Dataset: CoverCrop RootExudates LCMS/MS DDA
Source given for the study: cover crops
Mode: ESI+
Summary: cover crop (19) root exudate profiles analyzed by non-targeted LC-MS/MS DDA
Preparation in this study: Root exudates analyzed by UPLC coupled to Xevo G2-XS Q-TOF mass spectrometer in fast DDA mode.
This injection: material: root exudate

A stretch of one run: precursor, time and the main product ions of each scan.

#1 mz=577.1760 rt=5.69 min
	m/z: 547.1920; Int: 100

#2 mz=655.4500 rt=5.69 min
	m/z: 638.4599; Int: 27
	m/z: 637.4556; Int: 100
	m/z: 525.3757; Int: 14
	m/z: 524.3723; Int: 51
	m/z: 523.3935; Int: 5
	m/z: 511.3917; Int: 5
	m/z: 510.3944; Int: 21
	m/z: 506.3651; Int: 5
	m/z: 454.3391; Int: 7
	m/z: 454.3220; Int: 5
	m/z: 415.3361; Int: 5
	m/z: 414.3509; Int: 10
	m/z: 414.3326; Int: 28
	m/z: 411.2899; Int: 22
	m/z: 397.3084; Int: 22
	m/z: 393.2773; Int: 14
	m/z: 358.2733; Int: 5
	m/z: 341.2450; Int: 24
	m/z: 340.2600; Int: 9
	m/z: 228.1596; Int: 16
	m/z: 210.1498; Int: 6
	m/z: 114.0896; Int: 4

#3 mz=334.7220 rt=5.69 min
	m/z: 326.2813; Int: 7
	m/z: 283.2368; Int: 5
	m/z: 226.1908; Int: 6
	m/z: 223.1505; Int: 7
	m/z: 220.1827; Int: 11
	m/z: 214.2039; Int: 5
	m/z: 213.1972; Int: 39
	m/z: 210.1516; Int: 12
	m/z: 209.1645; Int: 7
	m/z: 196.1726; Int: 14
	m/z: 182.1603; Int: 13
	m/z: 172.1559; Int: 19
	m/z: 166.1237; Int: 7
	m/z: 148.1312; Int: 4
	m/z: 148.1196; Int: 15
	m/z: 145.1301; Int: 5
	m/z: 141.1237; Int: 5
	m/z: 117.1376; Int: 5
	m/z: 114.0917; Int: 100
	m/z: 100.1187; Int: 10
	m/z: 100.1124; Int: 42
	m/z: 96.0833; Int: 8

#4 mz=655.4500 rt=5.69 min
	m/z: 638.4827; Int: 8
	m/z: 638.4562; Int: 33
	m/z: 637.4543; Int: 100
	m/z: 525.3774; Int: 14
	m/z: 524.3892; Int: 20
	m/z: 524.3676; Int: 39
	m/z: 523.3817; Int: 5
	m/z: 511.3996; Int: 5
	m/z: 510.3935; Int: 19
	m/z: 454.3330; Int: 10
	m/z: 415.3386; Int: 9
	m/z: 414.3304; Int: 23
	m/z: 412.2896; Int: 6
	m/z: 411.2877; Int: 23
	m/z: 397.3082; Int: 16
	m/z: 393.2865; Int: 9
	m/z: 392.2874; Int: 4
	m/z: 341.2457; Int: 29
	m/z: 340.2601; Int: 7
	m/z: 228.1628; Int: 18
	m/z: 210.1492; Int: 8
	m/z: 114.0932; Int: 9

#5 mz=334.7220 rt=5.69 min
	m/z: 326.2806; Int: 6
	m/z: 322.2482; Int: 6
	m/z: 265.2296; Int: 6
	m/z: 230.2294; Int: 13
	m/z: 227.1856; Int: 8
	m/z: 220.1864; Int: 15
	m/z: 213.1983; Int: 34
	m/z: 209.1718; Int: 11
	m/z: 209.1634; Int: 7
	m/z: 201.1964; Int: 13
	m/z: 196.1727; Int: 10
	m/z: 184.1742; Int: 9
	m/z: 172.1562; Int: 16
	m/z: 149.0233; Int: 7
	m/z: 148.1220; Int: 14
	m/z: 126.0942; Int: 8
	m/z: 114.0907; Int: 100
	m/z: 101.1150; Int: 7
	m/z: 100.1169; Int: 34
	m/z: 100.1105; Int: 44
	m/z: 98.1004; Int: 11
	m/z: 69.0693; Int: 7

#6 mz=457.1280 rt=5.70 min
	m/z: 428.1462; Int: 9
	m/z: 427.1424; Int: 75
	m/z: 398.1444; Int: 6
	m/z: 398.1301; Int: 5
	m/z: 397.1317; Int: 88
	m/z: 368.1255; Int: 8
	m/z: 367.1210; Int: 100
	m/z: 338.1137; Int: 7
	m/z: 337.1110; Int: 94
	m/z: 308.1052; Int: 4
	m/z: 307.1003; Int: 70
	m/z: 278.0980; Int: 4
	m/z: 277.0907; Int: 65
	m/z: 247.0785; Int: 28
	m/z: 217.0737; Int: 6
	m/z: 217.0635; Int: 5
	m/z: 187.0559; Int: 3
	m/z: 157.0497; Int: 2
	m/z: 147.1045; Int: 5
	m/z: 114.0924; Int: 2
	m/z: 103.0752; Int: 8
	m/z: 89.0606; Int: 5

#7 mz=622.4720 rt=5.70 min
	m/z: 614.9715; Int: 4
	m/z: 614.4655; Int: 5
	m/z: 613.9584; Int: 5
	m/z: 605.4832; Int: 37
	m/z: 604.4814; Int: 100
	m/z: 567.8152; Int: 3
	m/z: 559.9391; Int: 6
	m/z: 559.4312; Int: 13
	m/z: 509.4066; Int: 4
	m/z: 491.4009; Int: 10
	m/z: 446.3519; Int: 3
	m/z: 428.0128; Int: 2
	m/z: 326.2807; Int: 4
	m/z: 213.1980; Int: 3
	m/z: 210.1612; Int: 2
	m/z: 209.1674; Int: 2
	m/z: 114.0906; Int: 5

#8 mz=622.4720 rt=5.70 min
	m/z: 614.4709; Int: 3
	m/z: 614.4453; Int: 3
	m/z: 613.9685; Int: 5
	m/z: 605.4818; Int: 34
	m/z: 604.4821; Int: 100
	m/z: 568.2411; Int: 3
	m/z: 566.4315; Int: 3
	m/z: 560.4440; Int: 3
	m/z: 559.9543; Int: 4
	m/z: 559.4449; Int: 4
	m/z: 559.4227; Int: 4
	m/z: 542.9197; Int: 3
	m/z: 509.4070; Int: 4
	m/z: 491.4084; Int: 4
	m/z: 491.3911; Int: 3
	m/z: 446.3513; Int: 3
	m/z: 445.7029; Int: 3
	m/z: 397.3161; Int: 3
	m/z: 114.0916; Int: 3

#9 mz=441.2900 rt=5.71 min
	m/z: 441.2880; Int: 13
	m/z: 326.2867; Int: 13
	m/z: 296.2471; Int: 21
	m/z: 268.2133; Int: 17
	m/z: 240.2044; Int: 11
	m/z: 227.1766; Int: 16
	m/z: 220.1869; Int: 12
	m/z: 213.1969; Int: 13
	m/z: 211.1559; Int: 25
	m/z: 210.1578; Int: 39
	m/z: 210.1483; Int: 50
	m/z: 209.1619; Int: 18
	m/z: 196.1716; Int: 12
	m/z: 183.1579; Int: 10
	m/z: 182.1544; Int: 13
	m/z: 147.1015; Int: 12
	m/z: 114.0925; Int: 100
	m/z: 103.0769; Int: 20
	m/z: 100.1124; Int: 20
	m/z: 89.0620; Int: 30
	m/z: 87.0466; Int: 10
	m/z: 59.0491; Int: 17

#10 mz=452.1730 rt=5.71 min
	m/z: 435.3284; Int: 4
	m/z: 407.2955; Int: 2
	m/z: 394.2707; Int: 3
	m/z: 371.1779; Int: 3
	m/z: 340.2627; Int: 3
	m/z: 325.2928; Int: 4
	m/z: 210.1587; Int: 3
	m/z: 210.1486; Int: 4
	m/z: 165.0810; Int: 3
	m/z: 135.0650; Int: 54
	m/z: 133.0483; Int: 5
	m/z: 123.0632; Int: 3
	m/z: 114.0962; Int: 4
	m/z: 114.0898; Int: 7
	m/z: 112.1131; Int: 4
	m/z: 111.0533; Int: 3
	m/z: 106.0609; Int: 4
	m/z: 105.0554; Int: 100
	m/z: 103.0411; Int: 20
	m/z: 91.0402; Int: 4
	m/z: 75.0508; Int: 5
	m/z: 75.0447; Int: 11

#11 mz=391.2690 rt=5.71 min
	m/z: 326.2780; Int: 10
	m/z: 268.2116; Int: 6
	m/z: 228.1557; Int: 5
	m/z: 227.1778; Int: 11
	m/z: 213.2008; Int: 13
	m/z: 210.1524; Int: 16
	m/z: 210.1430; Int: 6
	m/z: 209.1660; Int: 17
	m/z: 198.1484; Int: 11
	m/z: 196.1761; Int: 7
	m/z: 184.1719; Int: 19
	m/z: 182.1558; Int: 11
	m/z: 170.1601; Int: 8
	m/z: 170.1512; Int: 9
	m/z: 148.1208; Int: 5
	m/z: 142.1199; Int: 6
	m/z: 117.1430; Int: 6
	m/z: 114.0928; Int: 100
	m/z: 112.1127; Int: 6
	m/z: 100.1172; Int: 10
	m/z: 100.1106; Int: 17
	m/z: 88.1124; Int: 6

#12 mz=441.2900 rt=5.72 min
	m/z: 383.3521; Int: 10
	m/z: 268.7209; Int: 14
	m/z: 268.2142; Int: 22
	m/z: 266.2251; Int: 10
	m/z: 265.2286; Int: 18
	m/z: 228.1571; Int: 10
	m/z: 227.1783; Int: 16
	m/z: 220.1826; Int: 12
	m/z: 212.1724; Int: 13
	m/z: 211.1537; Int: 14
	m/z: 210.1500; Int: 60
	m/z: 209.1634; Int: 19
	m/z: 196.1790; Int: 9
	m/z: 196.1677; Int: 13
	m/z: 182.1528; Int: 16
	m/z: 166.1226; Int: 11
	m/z: 147.1026; Int: 19
	m/z: 115.0948; Int: 20
	m/z: 114.0920; Int: 100
	m/z: 103.0742; Int: 14
	m/z: 100.1137; Int: 23
	m/z: 89.0593; Int: 31

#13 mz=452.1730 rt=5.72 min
	m/z: 435.3354; Int: 3
	m/z: 410.3233; Int: 3
	m/z: 380.7618; Int: 2
	m/z: 330.2609; Int: 2
	m/z: 288.2209; Int: 2
	m/z: 228.1605; Int: 3
	m/z: 221.1024; Int: 2
	m/z: 210.1504; Int: 6
	m/z: 209.1654; Int: 3
	m/z: 196.1748; Int: 2
	m/z: 135.0647; Int: 43
	m/z: 133.0492; Int: 4
	m/z: 123.0695; Int: 3
	m/z: 121.0479; Int: 5
	m/z: 114.0911; Int: 13
	m/z: 112.1099; Int: 2
	m/z: 106.0590; Int: 3
	m/z: 105.0547; Int: 100
	m/z: 103.0400; Int: 30
	m/z: 91.0414; Int: 6
	m/z: 75.0488; Int: 6
	m/z: 75.0435; Int: 12

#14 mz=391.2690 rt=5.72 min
	m/z: 326.2802; Int: 18
	m/z: 323.2317; Int: 7
	m/z: 266.2205; Int: 9
	m/z: 228.1606; Int: 7
	m/z: 226.1965; Int: 7
	m/z: 220.1864; Int: 8
	m/z: 213.1944; Int: 13
	m/z: 210.1583; Int: 10
	m/z: 210.1466; Int: 10
	m/z: 209.1676; Int: 8
	m/z: 198.1515; Int: 7
	m/z: 196.1697; Int: 12
	m/z: 184.1751; Int: 10
	m/z: 184.1640; Int: 6
	m/z: 182.1558; Int: 8
	m/z: 170.1568; Int: 20
	m/z: 148.1288; Int: 10
	m/z: 141.1145; Int: 9
	m/z: 114.0923; Int: 100
	m/z: 100.1156; Int: 7
	m/z: 100.1092; Int: 16
	m/z: 96.0815; Int: 11

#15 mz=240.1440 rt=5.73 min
	m/z: 238.1611; Int: 4
	m/z: 226.1550; Int: 5
	m/z: 225.1517; Int: 31
	m/z: 224.1478; Int: 19
	m/z: 212.1434; Int: 3
	m/z: 211.1331; Int: 18
	m/z: 210.1279; Int: 100
	m/z: 197.1195; Int: 8
	m/z: 196.1121; Int: 23
	m/z: 184.1132; Int: 7
	m/z: 182.0960; Int: 21
	m/z: 171.1043; Int: 16
	m/z: 170.0970; Int: 5

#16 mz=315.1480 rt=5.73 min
	m/z: 298.2255; Int: 61
	m/z: 255.1560; Int: 100
	m/z: 114.0983; Int: 43

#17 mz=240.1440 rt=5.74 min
	m/z: 225.1514; Int: 23
	m/z: 224.1580; Int: 3
	m/z: 224.1449; Int: 17
	m/z: 211.1353; Int: 21
	m/z: 210.1279; Int: 100
	m/z: 197.1174; Int: 8
	m/z: 196.1141; Int: 16
	m/z: 184.1166; Int: 5
	m/z: 182.1044; Int: 7
	m/z: 182.0959; Int: 17
	m/z: 171.1077; Int: 9
	m/z: 170.1053; Int: 5
	m/z: 170.0965; Int: 9

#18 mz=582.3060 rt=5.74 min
	m/z: 582.3748; Int: 1
	m/z: 582.3252; Int: 100
	m/z: 581.3529; Int: 1

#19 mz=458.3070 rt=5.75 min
	m/z: 377.1255; Int: 6
	m/z: 374.7737; Int: 5
	m/z: 359.2795; Int: 9
	m/z: 298.8193; Int: 7
	m/z: 271.1532; Int: 6
	m/z: 223.1524; Int: 9
	m/z: 210.1498; Int: 9
	m/z: 207.0686; Int: 8
	m/z: 205.1467; Int: 9
	m/z: 161.1180; Int: 16
	m/z: 148.1072; Int: 9
	m/z: 147.1024; Int: 95
	m/z: 133.0850; Int: 18
	m/z: 120.0819; Int: 13
	m/z: 117.0933; Int: 10
	m/z: 114.0926; Int: 14
	m/z: 104.0834; Int: 6
	m/z: 103.0844; Int: 13
	m/z: 103.0761; Int: 100
	m/z: 101.0596; Int: 8
	m/z: 89.0605; Int: 58
	m/z: 59.0494; Int: 21

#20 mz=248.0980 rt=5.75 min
	m/z: 167.0526; Int: 1
	m/z: 166.0501; Int: 43
	m/z: 150.0287; Int: 4
	m/z: 150.0218; Int: 1
	m/z: 149.0237; Int: 100
	m/z: 124.0508; Int: 2
	m/z: 123.0454; Int: 13
	m/z: 121.0296; Int: 13
	m/z: 105.0350; Int: 10
	m/z: 83.0848; Int: 1
	m/z: 79.0556; Int: 9
	m/z: 77.0404; Int: 2

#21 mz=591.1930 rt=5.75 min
	m/z: 591.4104; Int: 30
	m/z: 591.3364; Int: 2
	m/z: 591.3063; Int: 6
	m/z: 591.2118; Int: 100
	m/z: 590.8104; Int: 3
	m/z: 590.3109; Int: 1

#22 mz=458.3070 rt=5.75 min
	m/z: 387.7539; Int: 6
	m/z: 359.7269; Int: 5
	m/z: 347.2415; Int: 5
	m/z: 338.1262; Int: 5
	m/z: 249.1696; Int: 6
	m/z: 210.1509; Int: 12
	m/z: 205.1513; Int: 5
	m/z: 191.1304; Int: 9
	m/z: 182.1594; Int: 11
	m/z: 161.1219; Int: 24
	m/z: 161.1117; Int: 6
	m/z: 148.1055; Int: 5
	m/z: 147.1027; Int: 68
	m/z: 133.0872; Int: 27
	m/z: 120.0786; Int: 5
	m/z: 117.0930; Int: 13
	m/z: 115.0750; Int: 8
	m/z: 114.0893; Int: 10
	m/z: 103.0758; Int: 100
	m/z: 101.0582; Int: 14
	m/z: 89.0612; Int: 79
	m/z: 59.0504; Int: 25

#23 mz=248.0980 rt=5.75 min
	m/z: 167.0490; Int: 1
	m/z: 166.0499; Int: 38
	m/z: 150.0281; Int: 3
	m/z: 149.0237; Int: 100
	m/z: 123.0452; Int: 13
	m/z: 122.0342; Int: 1
	m/z: 121.0299; Int: 13
	m/z: 105.0341; Int: 10
	m/z: 83.0839; Int: 1
	m/z: 79.0552; Int: 9
	m/z: 77.0399; Int: 3

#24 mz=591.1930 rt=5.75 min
	m/z: 347.2652; Int: 100

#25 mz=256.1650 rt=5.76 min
	m/z: 210.1887; Int: 8
	m/z: 174.1302; Int: 11
	m/z: 160.9920; Int: 3
	m/z: 139.0787; Int: 10
	m/z: 139.0680; Int: 3
	m/z: 138.0916; Int: 100
	m/z: 128.1092; Int: 16
	m/z: 128.1028; Int: 8
	m/z: 121.0686; Int: 6
	m/z: 111.0812; Int: 29
	m/z: 111.0756; Int: 9
	m/z: 110.1054; Int: 12
	m/z: 110.0969; Int: 67
	m/z: 100.1127; Int: 14
	m/z: 95.0927; Int: 4
	m/z: 95.0844; Int: 5
	m/z: 93.0706; Int: 10
	m/z: 91.0564; Int: 6
	m/z: 86.1041; Int: 3
	m/z: 83.0861; Int: 30
	m/z: 69.0691; Int: 6
	m/z: 55.0563; Int: 5

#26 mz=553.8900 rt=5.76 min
	m/z: 545.4033; Int: 13
	m/z: 537.3979; Int: 19
	m/z: 482.3767; Int: 19
	m/z: 481.8814; Int: 12
	m/z: 481.3759; Int: 39
	m/z: 453.8364; Int: 13
	m/z: 424.8306; Int: 20
	m/z: 397.2975; Int: 26
	m/z: 381.2962; Int: 27
	m/z: 341.2440; Int: 39
	m/z: 340.2632; Int: 13
	m/z: 324.7553; Int: 21
	m/z: 268.2138; Int: 21
	m/z: 266.2103; Int: 16
	m/z: 228.1603; Int: 78
	m/z: 227.1805; Int: 20
	m/z: 210.1486; Int: 40
	m/z: 209.1668; Int: 13
	m/z: 196.1681; Int: 14
	m/z: 184.1755; Int: 15
	m/z: 114.0919; Int: 100
	m/z: 100.1139; Int: 13

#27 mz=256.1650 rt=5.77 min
	m/z: 226.1613; Int: 5
	m/z: 212.1443; Int: 5
	m/z: 210.1949; Int: 10
	m/z: 210.1833; Int: 8
	m/z: 174.1411; Int: 8
	m/z: 158.1023; Int: 6
	m/z: 139.0770; Int: 41
	m/z: 138.0928; Int: 100
	m/z: 128.1077; Int: 17
	m/z: 111.1055; Int: 7
	m/z: 111.0817; Int: 31
	m/z: 110.1024; Int: 17
	m/z: 110.0962; Int: 59
	m/z: 100.1154; Int: 10
	m/z: 100.1098; Int: 8
	m/z: 95.0867; Int: 6
	m/z: 93.0763; Int: 16
	m/z: 93.0692; Int: 9
	m/z: 91.0526; Int: 6
	m/z: 83.0854; Int: 20
	m/z: 69.0684; Int: 5
	m/z: 55.0556; Int: 4

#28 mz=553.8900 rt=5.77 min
	m/z: 545.4064; Int: 24
	m/z: 482.3694; Int: 20
	m/z: 481.8753; Int: 47
	m/z: 481.3704; Int: 32
	m/z: 454.3548; Int: 21
	m/z: 439.3693; Int: 25
	m/z: 425.3391; Int: 22
	m/z: 424.8352; Int: 20
	m/z: 416.8289; Int: 22
	m/z: 416.3286; Int: 31
	m/z: 397.3047; Int: 23
	m/z: 381.2969; Int: 20
	m/z: 341.2484; Int: 62
	m/z: 324.7563; Int: 20
	m/z: 284.2177; Int: 17
	m/z: 268.2147; Int: 27
	m/z: 245.1919; Int: 25
	m/z: 228.1600; Int: 59
	m/z: 227.1741; Int: 36
	m/z: 210.1496; Int: 36
	m/z: 114.0996; Int: 34
	m/z: 114.0915; Int: 100

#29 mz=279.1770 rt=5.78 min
	m/z: 262.2008; Int: 8
	m/z: 261.1977; Int: 45
	m/z: 244.1898; Int: 5
	m/z: 243.1861; Int: 26
	m/z: 233.1990; Int: 2
	m/z: 226.1597; Int: 4
	m/z: 202.0507; Int: 3
	m/z: 201.0494; Int: 27
	m/z: 179.1183; Int: 6
	m/z: 164.1066; Int: 2
	m/z: 163.0983; Int: 5
	m/z: 162.0918; Int: 100
	m/z: 161.1074; Int: 12
	m/z: 152.1079; Int: 2
	m/z: 147.1034; Int: 2
	m/z: 146.0987; Int: 9
	m/z: 136.1135; Int: 12
	m/z: 134.0987; Int: 15
	m/z: 134.0610; Int: 2
	m/z: 129.0699; Int: 3
	m/z: 98.0991; Int: 2
	m/z: 97.0412; Int: 3

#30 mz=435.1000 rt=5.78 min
	m/z: 230.0519; Int: 8
	m/z: 229.0478; Int: 100
	m/z: 210.1534; Int: 2
	m/z: 208.0698; Int: 2
	m/z: 207.0658; Int: 24
	m/z: 171.0053; Int: 11
	m/z: 149.0234; Int: 21
	m/z: 114.0935; Int: 6
	m/z: 100.1119; Int: 2
